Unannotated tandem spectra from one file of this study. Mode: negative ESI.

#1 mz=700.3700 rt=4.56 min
tall (over 50%) at m/z 258.1711.
medium (15 to 50%) at m/z 130.0511 / 74.0245.
short (up to 15%) at m/z 700.3782 / 441.1924.

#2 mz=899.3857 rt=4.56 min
tall (over 50%) at m/z 441.1917.
medium (15 to 50%) at m/z 442.1948.
short (up to 15%) at m/z 443.1974 / 414.2003 / 413.1969.

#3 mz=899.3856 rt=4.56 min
tall (over 50%) at m/z 413.1972.
medium (15 to 50%) at m/z 457.1871.

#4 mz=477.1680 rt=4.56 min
tall (over 50%) at m/z 477.1654.
medium (15 to 50%) at m/z 441.1920.
short (up to 15%) at m/z 379.1915.

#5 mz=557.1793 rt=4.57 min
tall (over 50%) at m/z 557.1791.

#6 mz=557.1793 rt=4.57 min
tall (over 50%) at m/z 557.1804.

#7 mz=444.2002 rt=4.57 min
tall (over 50%) at m/z 441.1917.
medium (15 to 50%) at m/z 442.1948.
short (up to 15%) at m/z 195.0662.

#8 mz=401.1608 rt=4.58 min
tall (over 50%) at m/z 401.1608.

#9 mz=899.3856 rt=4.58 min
tall (over 50%) at m/z 413.1972.
medium (15 to 50%) at m/z 457.1873.

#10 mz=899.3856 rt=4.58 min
tall (over 50%) at m/z 413.1971.
medium (15 to 50%) at m/z 123.0452.

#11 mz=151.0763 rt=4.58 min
tall (over 50%) at m/z 151.0764.

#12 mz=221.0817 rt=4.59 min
tall (over 50%) at m/z 221.0817.

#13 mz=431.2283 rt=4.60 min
tall (over 50%) at m/z 431.2285.

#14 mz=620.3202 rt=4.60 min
tall (over 50%) at m/z 620.3201.

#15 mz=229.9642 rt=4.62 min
tall (over 50%) at m/z 229.9643 / 227.9665.

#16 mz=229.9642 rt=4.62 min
tall (over 50%) at m/z 80.9168.
medium (15 to 50%) at m/z 229.9646.
short (up to 15%) at m/z 185.9747.

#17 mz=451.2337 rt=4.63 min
tall (over 50%) at m/z 451.2337.
medium (15 to 50%) at m/z 447.2385.

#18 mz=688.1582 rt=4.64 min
tall (over 50%) at m/z 229.9643.
medium (15 to 50%) at m/z 80.9166.
short (up to 15%) at m/z 227.9665 / 78.9187.

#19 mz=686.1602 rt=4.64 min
tall (over 50%) at m/z 227.9665 / 78.9188.

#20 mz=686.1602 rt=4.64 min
tall (over 50%) at m/z 227.9667.

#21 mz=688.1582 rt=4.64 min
tall (over 50%) at m/z 688.1589 / 686.1605.
medium (15 to 50%) at m/z 451.2333.
short (up to 15%) at m/z 452.2375 / 447.2386.

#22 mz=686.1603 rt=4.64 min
tall (over 50%) at m/z 686.1606.
medium (15 to 50%) at m/z 451.2336.
short (up to 15%) at m/z 452.2375 / 447.2390.

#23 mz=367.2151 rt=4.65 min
tall (over 50%) at m/z 367.2188 / 94.9808 / 79.9572.
short (up to 15%) at m/z 349.2050 / 80.9650.

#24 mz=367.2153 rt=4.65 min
tall (over 50%) at m/z 367.2162.
short (up to 15%) at m/z 176.0354 / 94.9809.

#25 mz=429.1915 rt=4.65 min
tall (over 50%) at m/z 429.1913.

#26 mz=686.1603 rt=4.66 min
tall (over 50%) at m/z 227.9668.
medium (15 to 50%) at m/z 78.9187.

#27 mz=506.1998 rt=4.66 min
tall (over 50%) at m/z 506.1999 / 460.1961.
medium (15 to 50%) at m/z 117.0193.

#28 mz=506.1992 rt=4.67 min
tall (over 50%) at m/z 506.2003 / 460.1963.
medium (15 to 50%) at m/z 462.2202 / 117.0194.

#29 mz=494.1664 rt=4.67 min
tall (over 50%) at m/z 458.1891.
medium (15 to 50%) at m/z 452.2382.

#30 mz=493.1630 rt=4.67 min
tall (over 50%) at m/z 493.1632.
